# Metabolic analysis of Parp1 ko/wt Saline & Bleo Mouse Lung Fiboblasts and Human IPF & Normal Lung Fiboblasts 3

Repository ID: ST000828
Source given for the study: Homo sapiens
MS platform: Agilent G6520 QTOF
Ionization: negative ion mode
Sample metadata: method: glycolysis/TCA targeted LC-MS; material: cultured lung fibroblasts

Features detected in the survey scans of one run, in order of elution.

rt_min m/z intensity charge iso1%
24.91 314.905 9.5e2 - -
24.92 192.902 1.1e3 - -
24.94 257.923 1.1e3 - -
24.96 288.908 1.4e3 - -
24.97 312.906 1.9e3 - -
24.99 299.004 7.4e2 - -
25.02 959.975 1.0e3 - -
25.06 332.914 1.0e3 - -
25.06 325.017 7.1e2 - -
25.07 259.921 7.8e2 - -
25.07 276.930 7.5e2 - -
25.09 310.902 7.3e2 - -
25.11 193.055 8.0e2 - -
25.12 558.063 7.2e2 - -
25.14 259.918 8.0e2 - -
25.16 143.106 7.2e2 - -
25.19 248.883 1.1e3 - -
25.19 270.932 8.3e2 - -
25.22 192.900 9.2e2 - -
25.22 191.019 8.6e2 - -
25.27 984.015 1.0e3 - -
25.31 270.880 9.1e2 - -
25.32 299.003 7.7e2 - -
25.37 233.923 1.3e3 - -
25.37 856.975 7.2e2 - -
25.37 173.077 7.1e2 - -
25.39 119.135 1.1e3 - -
25.39 281.247 7.8e2 - -
25.41 288.911 1.1e3 - -
25.41 192.903 8.7e2 - -
25.44 983.995 8.8e2 - -
25.44 191.017 8.7e2 - -
25.44 230.913 7.2e2 - -
25.47 214.913 9.5e2 - -
25.49 134.894 7.3e2 - -
25.51 325.016 7.8e2 - -
25.52 234.920 1.1e3 - -
25.52 311.912 7.3e2 - -
25.54 174.955 2.8e3 - -
25.56 968.003 1.3e3 - -
